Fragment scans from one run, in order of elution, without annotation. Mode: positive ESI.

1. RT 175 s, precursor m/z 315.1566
m/z	relative abundance [%]
89.062	60
91.058	19
133.088	40
149.059	74
177.115	20
188.104	17
189.043	17
221.141	22
233.071	43
251.081	44
277.097	24
296.187	16
297.097	18
315.158	100

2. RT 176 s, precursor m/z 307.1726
m/z	relative abundance [%]
84.960	17
89.060	81
129.057	12
133.087	100
151.074	12
166.093	11
173.080	21
177.111	40
217.093	17
221.138	22
259.115	14
283.177	12
305.196	13
307.171	16

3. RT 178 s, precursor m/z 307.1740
m/z	relative abundance [%]
91.055	49
101.061	39
109.102	29
177.112	83
182.074	67
199.148	40
225.048	42
244.975	75
253.155	74
265.087	47
265.152	65
285.123	54
287.090	31
291.132	100

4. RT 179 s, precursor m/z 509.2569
m/z	relative abundance [%]
111.078	9
116.072	9
143.040	8
169.026	9
181.051	15
210.122	11
245.080	9
250.115	8
267.157	79
268.167	10
317.052	8
328.118	10
470.994	8
509.255	100

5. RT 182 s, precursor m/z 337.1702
m/z	relative abundance [%]
103.076	30
119.071	35
133.084	100
182.028	36
209.077	38
218.096	27
239.148	26
251.002	24
258.013	30
277.153	26
318.207	27
319.188	42
321.163	27
335.110	31

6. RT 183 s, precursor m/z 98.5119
m/z	relative abundance [%]
96.998	59
98.510	100

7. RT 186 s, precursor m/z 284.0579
m/z	relative abundance [%]
97.067	5
97.102	4
155.179	4
168.995	4
187.004	6
194.009	4
243.031	18
243.230	8
261.042	100
262.047	9
267.158	6
279.050	25
281.059	5
284.059	14

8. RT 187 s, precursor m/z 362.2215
m/z	relative abundance [%]
89.061	67
124.078	6
133.086	100
151.096	7
177.112	92
178.118	7
179.116	6
196.127	6
199.129	6
221.136	16
239.147	13
283.170	9
284.180	10
319.149	8

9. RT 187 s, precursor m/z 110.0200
m/z	relative abundance [%]
98.514	100
99.210	5
99.507	17

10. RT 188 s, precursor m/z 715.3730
m/z	relative abundance [%]
121.056	16
125.060	14
135.084	12
203.060	12
230.124	19
317.173	12
325.090	13
338.187	15
357.121	12
401.131	16
409.236	13
464.130	14
700.403	12
715.368	100

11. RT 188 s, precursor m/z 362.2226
m/z	relative abundance [%]
89.059	57
90.061	6
107.072	7
127.080	5
131.071	7
133.085	100
177.111	82
199.125	13
221.139	29
244.152	5
265.168	6
283.172	13
327.208	6
362.223	7

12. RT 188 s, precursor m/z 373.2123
m/z	relative abundance [%]
89.058	69
129.060	17
133.085	100
134.088	18
147.068	15
166.089	21
168.104	9
177.114	35
188.111	9
211.166	33
222.153	9
241.179	11
276.166	8
338.685	9

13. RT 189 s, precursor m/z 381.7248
m/z	relative abundance [%]
89.062	20
103.041	36
133.085	100
166.100	19
177.119	23
193.126	20
218.100	33
221.142	26
222.141	20
243.123	17
352.882	25
356.990	17
363.147	17
380.198	17

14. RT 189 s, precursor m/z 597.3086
m/z	relative abundance [%]
149.093	10
173.061	11
181.048	14
271.039	10
306.989	10
310.156	10
345.119	11
351.188	11
382.655	10
415.075	10
429.199	11
535.299	10
595.206	12
597.308	100

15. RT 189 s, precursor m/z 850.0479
m/z	relative abundance [%]
227.929	5
253.116	4
299.937	6
459.733	5
471.964	4
486.309	4
543.959	10
563.975	11
655.966	5
675.984	13
808.005	100
809.002	16
809.995	6
850.050	36

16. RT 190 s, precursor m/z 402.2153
m/z	relative abundance [%]
89.058	100
121.054	37
131.056	29
133.084	68
145.085	35
177.111	63
191.107	41
210.081	25
221.187	35
237.108	22
283.175	27
367.202	30
377.108	22
400.194	41

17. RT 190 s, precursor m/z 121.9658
m/z	relative abundance [%]
95.048	10
113.967	17
121.965	100

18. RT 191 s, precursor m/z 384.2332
m/z	relative abundance [%]
89.060	54
131.071	10
133.085	88
134.090	17
155.100	16
175.102	10
177.112	100
178.114	11
221.138	10
243.153	11
265.163	12
283.181	15
353.214	13
384.234	28

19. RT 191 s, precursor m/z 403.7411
m/z	relative abundance [%]
89.061	22
90.060	12
133.086	100
155.099	15
177.111	62
178.112	15
181.082	13
221.137	27
222.139	14
258.168	14
283.174	15
314.106	15
325.183	13
395.228	17

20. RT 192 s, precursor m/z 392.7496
m/z	relative abundance [%]
89.060	51
103.039	13
119.071	12
120.078	12
133.087	100
134.087	17
177.111	59
221.140	36
233.160	11
261.169	21
279.164	13
327.160	15
347.188	20
391.203	18

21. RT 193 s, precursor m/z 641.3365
m/z	relative abundance [%]
157.079	7
167.083	10
197.119	6
201.049	10
207.130	7
211.120	7
255.177	7
281.180	7
289.196	8
399.254	9
505.188	8
513.215	6
597.804	7
641.333	100

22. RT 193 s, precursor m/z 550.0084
m/z	relative abundance [%]
89.057	29
95.008	38
115.958	100
181.055	60
211.145	29
219.132	36
228.907	34
231.925	29
250.914	45
432.980	30
489.231	33
526.983	44
527.497	37
548.358	39

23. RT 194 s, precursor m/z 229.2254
m/z	relative abundance [%]
95.084	5
116.074	14
117.073	11
145.045	7
149.059	6
159.965	21
164.934	6
174.136	9
184.168	100
186.179	6
211.095	14
212.105	9
213.115	12
229.223	91

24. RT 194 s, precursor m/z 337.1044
m/z	relative abundance [%]
95.050	12
107.085	8
131.077	9
167.084	10
193.119	9
220.094	9
246.213	9
251.082	8
265.122	12
303.051	8
314.135	9
319.285	8
335.165	9
337.102	100

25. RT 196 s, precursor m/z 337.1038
m/z	relative abundance [%]
87.100	10
131.066	7
151.088	8
172.124	9
173.126	14
193.120	7
226.125	7
233.075	8
276.081	11
289.099	10
292.193	10
294.141	8
319.214	9
337.105	100

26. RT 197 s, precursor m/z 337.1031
m/z	relative abundance [%]
132.101	6
146.102	6
165.129	5
182.060	7
198.137	5
199.091	8
250.183	6
273.104	5
277.108	5
291.176	7
314.141	8
335.139	5
335.188	6
337.103	100

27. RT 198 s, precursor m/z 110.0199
m/z	relative abundance [%]
87.005	100
99.947	22

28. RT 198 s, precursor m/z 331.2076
m/z	relative abundance [%]
110.069	9
129.055	9
149.060	25
151.040	8
152.031	7
201.119	7
221.150	7
250.982	7
265.129	6
285.181	7
311.210	7
314.151	8
329.205	6
331.208	100

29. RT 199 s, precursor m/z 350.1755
m/z	relative abundance [%]
117.073	43
150.127	54
159.084	39
167.045	52
199.041	45
209.124	47
241.155	45
289.018	41
296.235	87
311.187	37
327.156	100
328.154	63
341.239	39
345.164	48

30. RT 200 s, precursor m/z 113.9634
m/z	relative abundance [%]
90.950	26
95.030	33
107.936	22
113.965	100

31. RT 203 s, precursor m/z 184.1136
m/z	relative abundance [%]
95.086	12
97.967	29
114.960	17
131.978	12
141.957	16
155.975	13
156.138	24
157.973	10
159.968	100
160.973	28
161.097	12
178.980	10
179.979	10
184.114	22

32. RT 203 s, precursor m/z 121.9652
m/z	relative abundance [%]
81.935	6
95.085	7
113.966	21
121.966	100

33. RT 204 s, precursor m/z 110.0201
m/z	relative abundance [%]
80.937	100
99.012	93
107.949	76

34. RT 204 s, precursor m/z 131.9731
m/z	relative abundance [%]
86.095	28
103.951	21
121.965	100
131.971	40

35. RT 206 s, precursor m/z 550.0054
m/z	relative abundance [%]
115.959	57
133.975	59
161.029	43
184.950	45
201.111	51
249.146	45
253.052	48
321.932	94
330.141	45
342.918	65
371.180	43
526.993	100
527.982	52
531.189	49

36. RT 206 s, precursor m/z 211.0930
m/z	relative abundance [%]
83.048	5
95.088	6
109.102	6
123.043	5
123.118	12
149.060	13
156.078	3
162.017	5
195.118	6
211.091	100

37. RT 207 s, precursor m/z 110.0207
m/z	relative abundance [%]
87.008	100

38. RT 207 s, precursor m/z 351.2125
m/z	relative abundance [%]
85.041	9
91.055	9
166.092	8
190.121	6
235.101	7
252.124	9
275.152	8
307.060	9
326.973	7
327.161	39
328.150	8
333.207	14
349.201	20
351.210	100

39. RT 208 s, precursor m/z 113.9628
m/z	relative abundance [%]
108.957	43
113.961	100

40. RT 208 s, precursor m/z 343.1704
m/z	relative abundance [%]
99.039	40
125.098	36
163.074	100
179.986	40
180.999	38
181.049	38
224.050	37
227.108	43
231.020	42
267.199	46
273.182	42
277.083	36
280.073	39
324.225	45

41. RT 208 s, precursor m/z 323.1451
m/z	relative abundance [%]
95.049	24
185.101	15
215.127	28
230.210	22
247.104	14
263.131	14
267.151	16
283.092	11
299.132	11
301.142	10
303.183	24
317.196	15
321.179	15
323.146	100

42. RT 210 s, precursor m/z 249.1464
m/z	relative abundance [%]
99.043	30
169.064	8
175.105	11
178.954	20
222.985	18
225.967	29
230.133	28
231.098	9
249.146	100

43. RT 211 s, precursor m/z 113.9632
m/z	relative abundance [%]
113.963	100
114.074	10
114.092	13

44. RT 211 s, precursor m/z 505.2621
m/z	relative abundance [%]
153.021	18
197.138	20
249.011	20
297.046	17
333.130	18
335.168	16
338.113	16
345.228	17
347.165	16
363.192	18
405.288	15
445.247	19
469.978	20
505.259	100

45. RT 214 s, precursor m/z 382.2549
m/z	relative abundance [%]
87.042	40
129.060	37
133.083	32
207.140	34
215.121	100
235.117	32
252.159	58
267.123	31
275.212	44
289.141	36
308.187	35
347.208	59
365.218	36
380.178	31

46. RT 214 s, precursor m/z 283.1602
m/z	relative abundance [%]
76.038	16
85.046	12
120.078	10
133.101	16
135.084	15
149.061	14
162.989	14
195.078	14
223.132	100
232.200	12
233.908	14
243.235	15
265.148	12
273.157	10

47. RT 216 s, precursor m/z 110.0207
m/z	relative abundance [%]
87.003	19
97.515	20
98.515	100
99.510	18
100.946	5

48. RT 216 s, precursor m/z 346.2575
m/z	relative abundance [%]
105.072	96
172.045	89
185.098	74
197.084	93
209.042	100
211.004	100
215.143	76
217.105	74
293.207	92
295.157	77
319.098	80
325.138	68
325.191	95
327.244	66

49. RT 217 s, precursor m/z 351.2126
m/z	relative abundance [%]
87.040	15
95.084	14
156.083	12
167.057	10
177.107	9
208.995	9
275.168	12
291.167	11
295.169	9
327.163	30
346.166	11
349.179	14
349.199	10
351.211	100

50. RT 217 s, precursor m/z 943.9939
m/z	relative abundance [%]
131.083	26
133.101	15
163.114	19
165.067	14
169.091	17
240.136	18
273.171	16
315.190	15
333.108	18
419.260	19
527.150	28
527.246	19
802.295	15
943.986	100

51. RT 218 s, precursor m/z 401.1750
m/z	relative abundance [%]
187.097	8
217.081	10
237.042	8
271.100	7
309.309	7
315.032	7
319.105	7
330.108	8
331.116	9
367.213	7
383.141	7
383.173	8
384.148	13
401.175	100

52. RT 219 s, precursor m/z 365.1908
m/z	relative abundance [%]
111.083	33
165.080	28
165.130	29
205.077	29
231.149	31
297.122	29
299.130	43
303.188	41
317.189	37
320.157	28
346.229	34
363.190	43
363.225	32
365.192	100

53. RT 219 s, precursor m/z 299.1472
m/z	relative abundance [%]
191.109	45
211.077	33
212.075	31
217.190	24
221.221	49
239.241	100
263.233	33
265.168	11
273.236	19
275.215	29
280.112	35

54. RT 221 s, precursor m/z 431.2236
m/z	relative abundance [%]
131.012	35
173.128	37
179.053	22
204.136	23
228.122	28
275.119	23
301.140	21
303.193	22
308.204	21
311.185	28
393.239	25
410.112	24
428.217	23
431.219	100

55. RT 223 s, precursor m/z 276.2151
m/z	relative abundance [%]
87.043	17
97.103	2
133.091	1
164.089	2
171.020	2
177.129	1
217.164	1
228.198	2
229.999	2
233.125	2
241.174	1
256.117	1
259.151	1
276.216	100

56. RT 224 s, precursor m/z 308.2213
m/z	relative abundance [%]
109.071	9
161.138	11
216.180	14
233.187	8
243.067	8
249.144	18
272.878	12
285.176	12
285.843	8
289.186	9
290.212	27
291.222	10
301.149	9
308.218	100

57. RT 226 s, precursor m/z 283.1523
m/z	relative abundance [%]
93.068	15
131.085	18
163.148	12
183.101	15
195.100	13
223.128	17
233.068	14
233.201	17
240.957	14
243.233	13
247.132	12
275.143	21
281.208	11
283.149	100

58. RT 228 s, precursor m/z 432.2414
m/z	relative abundance [%]
137.083	46
172.008	46
205.036	55
205.106	50
222.013	57
254.004	50
259.116	48
276.207	51
293.220	100
300.125	54
304.116	88
304.145	57
316.201	72
327.163	49

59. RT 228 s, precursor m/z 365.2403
m/z	relative abundance [%]
199.133	46
211.138	22
263.123	29
299.127	34
305.207	100
306.202	31
319.151	51
324.154	22
327.237	31
341.166	29
342.168	25
347.214	30
363.211	21
365.239	28

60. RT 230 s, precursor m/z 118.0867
m/z	relative abundance [%]
99.951	12
118.086	100

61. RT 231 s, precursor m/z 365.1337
m/z	relative abundance [%]
127.116	16
143.068	12
191.102	12
199.137	37
279.166	15
291.188	15
301.162	14
305.206	12
331.209	13
337.171	21
342.171	23
343.192	12
348.050	13
365.135	100

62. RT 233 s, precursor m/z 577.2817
m/z	relative abundance [%]
89.063	42
109.072	12
131.068	21
133.084	55
177.112	59
188.104	13
220.122	11
221.138	19
243.148	19
265.160	16
283.173	15
441.271	12
560.313	11
577.282	100

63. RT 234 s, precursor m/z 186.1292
m/z	relative abundance [%]
97.104	31
107.087	18
121.102	14
125.099	100
145.007	15
145.105	16
157.090	17
163.110	39
163.969	19
171.111	14
178.989	16
181.127	47
182.132	19
186.130	85

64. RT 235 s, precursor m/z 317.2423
m/z	relative abundance [%]
116.073	7
135.118	6
149.057	8
163.112	4
198.186	100
199.197	6
263.161	4
271.101	5
271.153	8
274.182	6
276.996	5
315.142	5
315.290	6
317.246	82

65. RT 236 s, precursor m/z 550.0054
m/z	relative abundance [%]
91.055	34
115.958	100
133.973	71
184.076	57
217.082	33
232.930	37
285.949	33
313.068	33
323.173	34
342.925	56
391.939	42
395.250	37
454.930	31
526.992	46

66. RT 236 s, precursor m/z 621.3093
m/z	relative abundance [%]
109.066	66
123.080	91
133.086	100
167.102	73
168.098	62
177.090	70
252.166	73
254.145	94
265.157	64
268.154	65
274.931	80
313.174	61
347.192	66
393.299	76

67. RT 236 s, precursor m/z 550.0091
m/z	relative abundance [%]
115.958	100
133.967	38
165.948	27
185.117	31
199.100	33
229.926	29
281.136	27
309.173	32
319.932	30
321.930	27
329.906	29
348.268	37
491.074	27
547.259	29

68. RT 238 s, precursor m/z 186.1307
m/z	relative abundance [%]
89.041	15
93.037	16
117.981	14
136.946	14
140.999	14
161.932	19
161.978	25
162.997	12
163.114	37
164.011	7
167.143	16
181.128	28
182.126	19
186.129	100

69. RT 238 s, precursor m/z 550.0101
m/z	relative abundance [%]
115.961	100
133.083	31
133.970	52
193.097	31
205.149	34
227.930	37
243.068	31
247.930	41
321.931	32
453.951	29
480.298	29
508.976	71
526.484	31
548.324	34

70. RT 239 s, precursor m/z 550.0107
m/z	relative abundance [%]
133.971	45
166.944	50
175.127	44
209.152	42
212.140	44
228.911	42
229.923	97
324.157	42
341.940	68
365.133	42
453.306	44
508.973	100
526.992	64
547.301	58

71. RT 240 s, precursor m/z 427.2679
m/z	relative abundance [%]
171.115	21
175.087	21
177.111	22
211.138	22
221.141	21
248.162	24
269.123	27
275.042	25
285.167	26
313.201	23
409.243	20
425.234	29
425.273	34
427.267	100

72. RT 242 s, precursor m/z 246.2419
m/z	relative abundance [%]
95.083	9
98.979	10
106.082	7
117.051	6
157.022	5
208.178	8
217.028	7
228.233	4
235.122	5
244.231	8
246.239	100

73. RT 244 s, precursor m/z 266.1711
m/z	relative abundance [%]
99.080	16
111.118	18
144.108	19
156.071	15
171.025	15
185.116	16
212.998	18
222.058	16
223.041	15
242.030	13
244.063	16
247.139	11
247.157	17
266.170	100

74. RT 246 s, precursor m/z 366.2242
m/z	relative abundance [%]
139.085	12
153.056	12
160.998	12
277.793	11
287.089	15
289.168	11
299.146	14
303.243	13
319.161	12
321.207	11
324.156	33
327.036	15
342.036	15
366.227	100

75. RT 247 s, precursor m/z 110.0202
m/z	relative abundance [%]
97.515	30
98.512	100
99.547	40

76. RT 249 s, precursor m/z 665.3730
m/z	relative abundance [%]
95.049	7
107.052	9
124.084	8
149.096	7
177.109	9
213.145	9
295.222	12
315.198	7
335.180	7
347.216	9
381.208	8
385.159	8
491.285	8
665.374	100

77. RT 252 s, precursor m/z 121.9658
m/z	relative abundance [%]
103.949	9
113.966	10
115.978	15
121.964	100

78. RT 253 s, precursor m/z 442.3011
m/z	relative abundance [%]
143.101	73
144.105	25
197.086	22
255.125	21
283.165	20
292.108	28
301.081	23
303.962	28
313.212	29
327.220	26
398.198	21
423.138	23
425.213	59
425.270	100

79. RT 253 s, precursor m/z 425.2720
m/z	relative abundance [%]
116.068	21
143.108	100
144.112	25
175.113	18
233.115	16
267.150	16
268.174	24
295.154	16
319.194	19
367.209	15
385.153	16
401.890	18
405.274	15
423.187	19

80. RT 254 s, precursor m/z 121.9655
m/z	relative abundance [%]
121.063	6
121.966	100
122.055	5
122.099	9

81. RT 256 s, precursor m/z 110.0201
m/z	relative abundance [%]
81.938	100
99.066	84

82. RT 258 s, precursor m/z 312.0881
m/z	relative abundance [%]
83.087	4
192.998	4
195.010	5
225.013	5
230.142	5
243.034	9
245.970	7
261.040	41
271.071	5
271.092	6
280.051	6
289.073	100
290.070	22
291.110	5

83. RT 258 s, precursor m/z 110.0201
m/z	relative abundance [%]
87.003	15
89.508	4
97.421	4
98.511	100
99.011	11
107.946	8

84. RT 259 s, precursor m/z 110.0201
m/z	relative abundance [%]
87.003	96
96.010	67
98.951	68
99.955	92
100.031	15
100.956	100

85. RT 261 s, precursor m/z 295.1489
m/z	relative abundance [%]
95.088	20
108.084	23
132.957	19
159.080	18
178.987	18
185.130	18
232.047	19
235.112	20
235.141	38
248.161	20
249.035	17
275.171	20
292.923	20
295.149	100

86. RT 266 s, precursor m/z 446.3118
m/z	relative abundance [%]
99.043	4
110.074	12
123.054	3
132.099	4
156.077	100
157.080	11
166.131	4
179.050	3
184.170	4
204.081	4
245.137	3
378.876	3
411.247	5
444.351	6

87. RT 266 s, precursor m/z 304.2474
m/z	relative abundance [%]
87.040	6
113.094	6
115.040	5
123.119	7
137.061	6
147.113	6
159.118	5
214.217	5
254.032	6
269.172	18
275.103	6
280.899	7
285.213	8
304.249	100

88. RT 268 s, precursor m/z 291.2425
m/z	relative abundance [%]
91.054	15
111.044	30
198.137	18
205.016	9
207.169	11
253.134	12
269.100	14
271.172	100
272.172	23
273.029	10
273.115	19
273.141	26
281.212	9
291.245	13

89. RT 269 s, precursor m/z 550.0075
m/z	relative abundance [%]
113.962	19
115.960	100
133.969	24
151.978	32
228.898	25
229.919	22
246.921	24
247.947	20
298.984	18
337.100	25
411.943	18
451.966	23
526.984	19
527.497	30

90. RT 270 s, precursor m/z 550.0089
m/z	relative abundance [%]
115.957	91
133.971	100
164.105	40
177.178	41
183.131	40
225.101	40
285.170	41
311.184	41
320.923	45
321.927	57
337.096	89
342.921	54
508.990	90
526.994	61

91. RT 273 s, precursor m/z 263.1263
m/z	relative abundance [%]
95.975	6
97.068	7
151.108	8
203.124	6
205.967	6
217.988	5
223.916	13
227.164	5
246.106	5
250.023	6
259.119	7
263.128	100

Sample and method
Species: Homo sapiens
Instrument: maXis
Preparation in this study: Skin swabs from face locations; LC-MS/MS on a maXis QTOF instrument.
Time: day 14, 88 hours after use
Material: facial skin swab
Treatment: Colgate facial cleanser
Study: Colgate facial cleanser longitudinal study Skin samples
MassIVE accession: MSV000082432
